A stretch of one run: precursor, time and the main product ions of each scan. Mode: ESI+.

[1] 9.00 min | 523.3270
523.331	100
264.124	38
262.112	33
218.120	27
236.130	26
95.088	26
465.354	24
425.389	24
84.088	22
279.131	22
163.110	21
411.193	20
414.934	18
164.122	18
411.224	18
136.050	18
179.121	17
190.124	17
410.186	17
77.051	17
251.138	17
382.329	17

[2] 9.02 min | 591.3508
591.352	100
263.129	86
281.140	65
235.134	57
264.132	30
188.106	28
286.149	27
282.148	25
381.272	25
588.561	23
350.160	21
236.140	21
304.172	19
123.121	19
328.337	19
337.197	19
531.332	19
126.005	17
245.127	17
279.156	17
310.311	17
136.054	17

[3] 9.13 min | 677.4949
663.452	100
664.455	51
607.396	38
157.121	37
233.171	37
395.280	36
551.331	35
117.090	33
137.105	32
108.088	31
608.395	31
411.988	24
577.519	21
175.133	19
351.021	18
166.135	17
224.175	17
118.094	17
538.475	17
589.426	17
239.239	16
409.200	15

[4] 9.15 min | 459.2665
347.141	100
403.201	67
291.078	63
292.085	27
348.149	26
263.051	19
405.215	17
250.149	15
167.071	14
404.209	14
91.054	14
257.264	14
342.300	13
147.118	13
114.104	13
152.094	12
291.123	12
165.096	11
303.861	11
115.057	10
457.317	10
236.140	10

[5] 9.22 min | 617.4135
617.420	100
239.094	79
219.064	77
557.392	75
540.020	70
311.155	64
237.080	52
288.195	50
289.154	48
174.130	45
173.062	43
274.937	43
286.143	41
517.415	41
188.106	41
269.171	40
393.980	40
293.141	40
205.128	38
235.139	38
615.553	38
203.131	38

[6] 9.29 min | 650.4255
590.406	100
650.425	74
264.272	71
591.406	44
568.422	40
569.423	36
282.278	31
456.296	22
647.443	22
478.277	21
265.276	20
377.195	19
334.158	18
304.143	18
111.084	16
592.410	16
408.236	16
406.182	15
334.203	14
265.122	14
190.124	14
396.320	14

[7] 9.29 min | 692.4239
692.422	100
549.488	40
552.505	34
551.507	29
550.495	20
239.241	17
286.178	17
689.412	14
178.186	14
469.338	14
101.099	13
548.118	13
562.347	13
131.040	13
551.432	13
466.320	12
120.079	12
163.114	12
278.283	12
689.443	12
124.083	12
270.225	12

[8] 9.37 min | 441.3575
441.358	100
228.947	9
184.897	9
161.106	9
103.002	7
120.079	7
280.293	7
350.990	7
98.105	7
121.103	7
342.253	7
125.021	7
335.225	7
254.288	6
405.381	6
107.083	6
402.297	6
97.029	6
85.065	6
127.092	6
153.091	6
214.994	5

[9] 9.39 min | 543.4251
543.424	100
225.077	43
183.067	37
185.082	36
156.067	31
258.137	29
266.292	22
165.054	19
198.075	19
482.378	19
285.295	18
483.385	17
169.092	17
202.103	16
192.152	16
139.077	16
155.087	16
146.056	15
228.124	15
257.267	15
370.298	14
46.962	14

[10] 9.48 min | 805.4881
184.075	100
527.303	18
415.177	16
471.238	12
805.499	8
185.077	7
362.198	7
661.623	7
528.307	7
564.243	6
582.231	6
563.230	6
472.238	5
619.293	5
186.129	5
803.675	5
803.490	5
210.088	5
267.122	5
339.306	5
286.184	5
229.119	5

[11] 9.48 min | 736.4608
184.074	100
736.462	47
654.463	36
185.077	33
336.184	26
262.174	23
378.189	22
483.306	22
461.297	18
732.475	16
166.981	16
286.133	14
575.497	14
503.292	14
351.176	14
209.077	14
258.147	14
267.086	14
447.997	14
235.100	13
311.171	13
328.165	13

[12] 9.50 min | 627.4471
159.082	100
219.104	96
275.166	91
331.227	75
201.090	52
385.166	52
308.151	45
568.417	42
219.175	38
266.145	38
456.302	37
463.302	36
341.022	32
344.173	32
223.062	29
276.166	28
457.293	28
332.231	27
203.139	25
441.228	24
215.143	23
569.418	23

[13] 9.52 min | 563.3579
563.356	100
197.081	82
503.338	62
198.084	44
179.071	40
310.314	34
282.278	31
311.221	30
286.182	27
327.342	24
309.335	23
169.087	23
264.270	23
177.094	21
451.233	19
392.221	19
561.324	19
211.095	18
239.258	17
391.213	17
515.314	16
125.059	16

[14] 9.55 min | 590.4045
590.405	100
478.277	34
177.091	25
310.310	20
281.172	16
479.277	15
284.817	13
309.326	12
585.172	12
199.841	11
56.901	11
403.202	11
237.152	11
587.472	11
262.139	11
457.408	10
223.124	10
310.225	10
538.811	10
553.360	9
251.128	9
416.279	9

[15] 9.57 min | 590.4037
590.404	100
177.091	70
478.276	36
327.340	20
310.312	16
281.192	15
204.109	14
587.467	14
292.218	13
479.355	13
566.398	13
266.136	13
587.392	13
289.208	13
335.156	13
553.510	13
533.504	12
267.129	12
418.218	12
481.294	11
192.080	11
279.784	11

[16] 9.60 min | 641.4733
280.157	100
234.152	85
207.144	32
262.149	31
477.318	27
478.323	22
282.280	21
235.159	16
584.393	16
639.431	16
586.407	15
283.119	12
264.270	12
253.270	11
298.167	10
205.086	10
177.089	9
278.144	9
252.269	9
263.148	8
281.159	8
265.270	7

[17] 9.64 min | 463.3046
278.105	100
334.165	77
222.040	46
351.174	33
463.305	32
279.106	23
335.175	23
139.043	22
421.305	19
179.033	17
441.532	16
180.045	16
163.148	16
352.176	16
422.302	16
284.686	15
151.005	14
239.052	14
336.171	14
123.084	13
177.076	13
201.025	13

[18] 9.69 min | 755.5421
184.076	100
117.092	48
186.124	45
233.175	41
380.177	33
659.588	32
204.153	28
752.452	28
395.227	26
264.272	26
291.215	24
523.309	24
217.108	23
576.573	21
436.234	20
563.363	20
753.596	20
159.140	20
738.625	19
302.708	19
655.562	18
132.107	18

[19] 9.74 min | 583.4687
238.108	100
184.060	29
256.115	27
264.280	23
295.192	20
131.084	19
236.124	17
103.049	16
156.064	16
144.066	15
440.427	15
133.114	14
203.068	14
273.219	14
296.185	14
491.368	14
263.106	14
269.999	14
297.200	14
265.112	14
417.184	14
540.386	13

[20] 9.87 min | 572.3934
572.394	100
460.266	36
248.130	36
400.248	34
266.138	29
512.374	29
202.124	27
177.090	25
247.105	18
461.300	17
462.286	16
267.147	15
349.169	15
167.074	14
401.249	13
288.121	13
260.167	13
175.119	13
133.086	12
221.114	12
513.384	11
402.252	11

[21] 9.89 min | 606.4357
276.160	100
606.431	59
336.181	56
322.166	50
258.150	49
434.296	43
217.125	30
235.135	29
189.128	22
277.166	21
364.176	21
435.293	20
337.191	18
382.189	17
264.270	16
448.304	14
190.126	14
434.355	13
413.267	12
201.128	12
247.240	11
475.329	11

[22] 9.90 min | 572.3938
572.394	100
461.297	74
400.240	56
462.299	53
331.235	44
177.089	42
460.262	40
248.126	36
337.236	35
349.175	32
241.073	31
195.063	30
193.119	29
512.378	25
239.054	24
401.252	24
295.151	24
221.120	23
286.187	22
348.142	22
359.226	22
377.262	21

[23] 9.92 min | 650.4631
650.460	100
264.269	69
538.344	62
260.166	42
265.273	40
312.328	37
647.418	33
648.420	33
475.275	29
282.279	29
101.072	24
281.138	22
382.220	20
426.214	19
589.415	18
486.347	18
258.151	17
242.293	17
587.477	17
246.151	17
307.145	16
588.396	15

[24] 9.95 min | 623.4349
540.005	100
510.308	49
558.016	43
294.170	37
286.180	35
455.982	31
623.438	28
351.962	28
288.201	27
468.283	27
220.101	25
398.181	25
621.434	24
478.976	24
278.141	23
562.418	22
477.994	20
541.003	19
620.446	19
411.991	18
133.075	18
296.188	18

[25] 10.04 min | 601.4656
601.467	100
261.175	19
322.165	19
421.255	19
87.048	16
599.521	15
302.366	14
156.188	13
598.635	12
139.078	12
242.113	12
255.126	12
340.163	12
391.399	12
126.081	11
416.271	11
258.155	11
269.150	11
536.369	11
207.151	11
464.394	11
251.134	10

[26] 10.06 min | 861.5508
415.176	100
471.237	82
527.301	72
581.236	36
637.303	30
472.242	30
416.181	30
528.301	28
619.289	27
861.554	23
693.366	23
563.230	20
582.242	17
676.359	17
731.411	16
675.354	14
267.121	12
564.232	12
417.181	11
638.304	11
732.434	11
787.473	11

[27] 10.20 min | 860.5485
860.550	100
471.242	16
858.541	12
360.181	12
415.179	12
798.516	11
563.231	11
288.189	10
856.575	10
332.190	9
802.563	9
691.445	8
581.245	7
800.526	7
801.534	7
528.308	7
541.782	7
185.149	7
291.220	7
420.200	7
347.283	7
381.163	7

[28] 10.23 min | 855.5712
855.570	100
416.223	30
415.221	29
691.451	25
762.556	23
387.226	23
852.583	19
421.261	19
360.182	17
378.188	16
371.103	16
417.171	16
679.447	16
286.175	15
342.169	15
494.282	15
851.545	15
313.109	14
405.328	14
316.202	14
260.170	14
297.169	14

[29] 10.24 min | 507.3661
507.368	100
395.238	49
505.347	30
396.247	17
213.078	14
253.106	13
211.057	12
393.231	12
490.399	12
394.226	12
189.165	12
98.065	11
236.238	11
337.177	11
430.505	11
193.051	11
198.085	11
505.435	10
191.161	10
139.867	10
281.095	10
211.092	10

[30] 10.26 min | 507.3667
507.366	100
395.238	38
504.282	19
397.249	16
505.346	16
158.062	14
193.059	14
211.065	13
89.063	13
282.112	13
105.040	12
300.227	12
293.109	12
396.299	12
209.055	12
299.270	11
265.099	11
344.083	11
229.071	10
394.220	10
505.301	10
320.188	10

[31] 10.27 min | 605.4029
605.405	100
602.437	65
603.443	36
493.276	22
225.078	20
495.268	20
322.165	18
490.309	13
321.140	11
545.375	11
491.315	10
207.064	9
496.273	9
547.393	9
227.094	8
161.061	8
433.256	8
244.136	8
220.131	7
378.194	7
421.257	7
223.096	7

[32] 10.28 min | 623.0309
540.008	100
623.032	81
477.997	38
558.023	38
478.986	32
621.410	30
87.043	26
415.988	25
620.444	24
156.071	21
393.977	21
475.991	21
350.216	21
190.052	20
262.126	19
279.192	19
163.100	19
495.337	19
107.097	18
290.918	18
471.683	18
364.313	18

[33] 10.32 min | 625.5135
622.031	100
623.034	27
540.011	26
455.201	24
399.140	18
512.263	15
239.054	13
477.999	12
393.971	11
511.265	11
262.119	10
284.284	10
248.972	10
107.052	9
269.164	9
272.258	9
308.034	9
351.953	9
117.062	9
141.055	9
283.283	9
158.130	8

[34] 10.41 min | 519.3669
519.366	100
407.241	36
251.051	34
363.175	24
307.110	17
517.376	13
252.043	12
111.098	9
177.084	9
408.243	9
493.530	9
109.100	8
309.127	8
180.110	8
295.148	8
419.235	8
168.098	8
270.319	8
416.300	8
495.833	8
517.335	8
105.072	8

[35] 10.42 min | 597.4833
595.454	100
262.109	68
264.124	45
488.306	41
265.130	30
489.301	24
282.137	24
207.068	21
236.128	18
328.346	18
376.178	18
264.269	17
263.106	16
310.312	16
268.305	16
313.194	15
515.342	15
242.138	14
87.047	14
192.137	14
189.171	13
234.117	13

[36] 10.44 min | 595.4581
595.458	100
310.309	64
264.127	47
280.114	41
327.333	37
328.343	30
406.187	29
282.135	26
519.312	25
262.107	21
190.130	19
407.199	18
518.313	18
561.569	16
592.391	16
184.066	16
241.084	16
264.270	16
424.308	16
517.519	15
309.323	15
256.041	15

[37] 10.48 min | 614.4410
614.436	100
502.310	41
263.087	18
611.873	17
336.336	14
255.231	13
165.058	13
390.193	12
151.073	12
285.243	12
222.049	12
239.057	12
217.069	12
283.293	11
124.092	11
313.272	11
217.089	11
257.066	11
369.812	11
576.973	11
597.619	11
276.161	11

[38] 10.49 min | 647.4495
647.449	100
346.269	42
264.271	41
535.327	39
645.441	24
534.341	21
279.181	18
645.474	18
391.252	17
184.098	16
211.095	16
247.209	16
286.177	15
373.245	15
113.078	15
180.165	15
209.040	15
609.275	15
300.293	14
369.805	14
298.308	14
192.138	14

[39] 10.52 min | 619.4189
619.421	100
540.007	47
455.997	24
507.298	24
415.976	21
616.439	15
558.017	13
264.271	13
475.997	12
353.351	12
573.367	12
617.459	10
206.899	10
413.986	10
616.658	10
477.993	9
296.245	9
617.531	9
559.534	9
163.148	9
353.169	8
95.090	8

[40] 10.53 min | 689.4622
689.459	100
577.335	28
309.133	20
686.464	15
626.435	14
235.131	10
549.484	10
347.284	10
237.242	10
487.327	10
101.099	9
264.154	9
264.184	9
514.314	9
262.140	9
332.200	9
379.892	9
292.144	9
641.022	9
87.045	9
254.143	9
357.144	9

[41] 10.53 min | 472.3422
332.223	100
360.220	90
158.097	37
361.218	29
472.341	25
314.209	23
220.098	17
334.254	13
159.104	12
130.069	12
202.087	12
103.059	12
248.097	12
431.334	12
362.190	11
109.100	11
122.111	11
301.172	11
186.089	10
129.073	10
199.083	10
401.365	10

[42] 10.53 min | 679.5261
391.259	100
677.407	51
392.264	40
279.131	27
521.396	27
465.330	26
679.530	23
292.290	22
621.406	22
205.136	19
357.208	19
353.207	17
567.395	16
80.950	15
393.271	15
519.373	14
676.281	13
391.313	13
549.387	13
437.332	12
281.139	12
356.423	12

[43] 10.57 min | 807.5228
807.523	100
747.511	26
805.658	18
805.516	18
362.158	17
690.656	16
548.555	14
115.076	14
761.477	14
287.137	14
313.202	14
501.288	13
145.090	13
311.185	13
463.276	13
185.077	13
345.105	13
469.327	13
350.243	13
472.396	13
264.313	12
805.219	12

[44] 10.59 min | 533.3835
282.280	100
533.379	22
299.307	18
281.296	16
310.308	8
379.307	7
251.044	7
381.799	7
378.303	6
264.271	6
421.266	6
254.251	6
165.142	5
245.129	5
365.156	5
253.272	5
128.047	5
475.417	5
399.122	4
158.125	4
219.183	4
225.072	4

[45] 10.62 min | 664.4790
664.475	100
552.359	51
264.272	47
492.338	28
380.215	27
440.226	26
662.504	24
549.482	20
554.366	19
661.461	19
334.199	17
662.445	17
336.210	17
553.351	16
441.223	16
506.348	15
306.129	15
465.344	14
604.450	13
260.166	13
87.047	13
355.223	13

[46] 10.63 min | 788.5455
184.075	100
788.547	68
727.533	66
270.173	29
706.535	28
596.410	26
703.477	23
612.523	21
559.508	20
663.449	19
689.651	19
335.218	19
705.538	19
785.511	19
383.192	19
560.985	19
149.137	18
124.118	18
517.389	18
55.932	18
217.133	18
359.141	17

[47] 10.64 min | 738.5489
738.551	100
736.446	11
617.507	8
83.089	6
256.172	6
735.457	6
681.420	5
184.090	5
360.189	5
391.284	5
77.951	5
313.257	5
532.743	5
672.435	5
697.505	5
383.200	5
601.499	5
299.061	5
577.408	5
626.933	5
115.081	5
95.086	5

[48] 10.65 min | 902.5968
902.599	100
899.584	29
200.137	19
157.113	17
244.171	16
463.302	16
521.311	15
815.041	15
450.230	14
814.536	14
454.293	14
87.043	13
131.033	13
117.090	13
422.254	13
649.434	12
291.145	12
641.868	12
773.073	12
846.581	12
899.799	12
406.190	11

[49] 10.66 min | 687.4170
687.416	100
302.142	11
620.530	9
685.666	9
591.559	8
685.437	8
589.512	8
195.176	8
604.492	8
578.336	7
145.087	7
276.155	7
460.287	7
684.526	7
617.508	7
684.464	7
299.113	7
453.345	7
239.181	7
309.148	7
313.269	7
618.551	7

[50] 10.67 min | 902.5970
902.601	100
260.161	27
900.591	18
200.128	17
400.175	15
899.652	15
668.977	15
351.151	14
427.303	14
341.125	14
805.158	14
432.186	13
538.323	13
706.544	13
461.234	13
700.423	13
150.098	13
631.331	12
824.593	12
184.074	12
679.056	12
738.542	12

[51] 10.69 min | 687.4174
687.417	100
549.487	29
549.492	22
270.100	16
172.078	16
576.530	15
685.425	14
358.223	14
620.530	13
117.092	12
181.085	12
247.247	12
617.518	12
262.269	11
393.255	11
445.322	11
512.359	11
472.306	11
240.098	10
550.502	10
551.512	10
237.218	10

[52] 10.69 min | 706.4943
184.075	100
706.493	49
646.465	21
233.178	20
594.396	20
647.470	19
563.506	18
704.477	16
594.359	15
182.081	14
186.084	13
550.410	12
104.111	12
86.097	11
121.107	11
185.082	11
262.147	11
90.931	10
374.272	10
200.125	10
591.363	10
136.087	10

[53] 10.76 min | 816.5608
816.562	100
814.541	25
283.123	15
184.074	13
759.481	11
265.107	11
756.539	10
200.128	9
476.267	9
815.044	9
634.618	8
223.093	8
813.586	8
616.606	7
185.081	7
335.171	7
157.107	7
287.683	6
362.170	6
87.047	6
701.017	6
329.085	6

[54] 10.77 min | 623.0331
620.379	100
623.036	95
540.013	89
264.273	77
477.986	54
619.360	51
335.225	46
393.973	46
297.300	40
558.024	37
116.961	35
219.177	32
268.206	32
511.269	32
499.230	30
297.173	29
621.412	29
332.947	28
146.010	27
287.963	27
457.969	27
514.404	26

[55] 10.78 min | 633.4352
633.434	100
521.312	47
522.309	20
241.073	11
409.181	8
250.253	8
133.089	6
269.294	6
398.169	6
574.445	6
251.132	6
603.118	6
630.468	6
631.600	6
209.158	5
223.057	5
587.444	5
631.399	5
165.163	5
265.138	5
118.083	5
348.244	5

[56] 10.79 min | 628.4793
239.056	100
221.046	38
295.118	30
167.036	26
177.059	26
240.060	23
195.066	20
183.934	16
197.088	16
314.226	15
158.973	14
282.276	14
297.135	14
500.242	14
68.013	14
203.145	14
277.110	14
311.291	14
433.326	14
234.948	14
561.437	13
159.013	13

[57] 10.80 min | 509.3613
509.359	100
397.236	28
398.242	16
285.107	11
252.267	5
316.195	5
95.086	5
268.131	5
335.192	5
89.062	5
143.087	5
104.846	5
149.125	5
256.263	5
451.306	5
326.816	4
385.218	4
357.200	4
267.105	4
318.786	4
260.924	4
359.130	4

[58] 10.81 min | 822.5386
822.544	100
820.545	54
819.524	51
283.121	48
819.576	46
265.108	38
818.572	30
761.541	24
649.393	23
762.521	21
266.126	20
287.190	20
339.165	19
656.637	18
87.046	18
283.286	18
729.580	17
261.162	17
302.166	17
247.097	16
392.167	16
263.090	16

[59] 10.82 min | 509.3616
509.362	100
397.236	35
285.111	12
469.322	7
397.279	7
283.265	7
283.319	6
106.053	5
506.355	5
96.087	5
173.026	5
287.986	5
325.218	5
120.891	5
354.824	5
397.138	5
277.100	4
358.095	4
451.281	4
507.242	4
244.137	4
256.262	4

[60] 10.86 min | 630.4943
241.072	100
521.316	60
223.062	59
195.065	56
239.058	44
221.044	41
169.051	33
297.135	32
522.313	29
193.046	26
197.082	25
295.121	23
167.077	23
151.077	23
409.188	21
409.240	20
242.073	19
214.939	19
565.462	18
179.145	17
177.229	17
627.565	17

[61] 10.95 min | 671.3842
671.378	100
299.062	15
669.475	13
356.066	12
553.391	12
652.614	12
281.116	11
611.441	11
261.181	11
138.063	11
45.957	11
615.499	10
369.384	10
550.162	10
667.527	10
491.328	10
554.385	10
287.187	10
305.208	10
329.182	9
668.477	9
131.088	9

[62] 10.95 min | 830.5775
830.575	100
828.556	18
334.172	11
261.171	10
477.313	10
203.133	9
771.557	9
669.367	8
768.551	8
335.178	8
233.916	7
770.551	7
826.606	7
289.178	7
337.131	7
391.329	7
278.108	6
656.164	6
131.039	6
553.401	6
298.130	6
353.177	6

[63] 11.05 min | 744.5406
744.539	100
632.408	10
684.503	9
742.524	8
251.091	8
520.268	7
688.512	6
603.531	6
233.087	6
742.656	6
502.287	6
234.150	6
223.098	5
101.075	5
564.361	5
163.082	5
150.983	5
521.312	5
600.505	5
699.486	5
184.074	5
229.092	5

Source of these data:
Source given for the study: Homo sapiens
Mass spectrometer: maXis
Preparation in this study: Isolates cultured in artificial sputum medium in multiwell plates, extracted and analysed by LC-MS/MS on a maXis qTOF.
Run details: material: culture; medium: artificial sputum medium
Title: CF Strains ASM Media
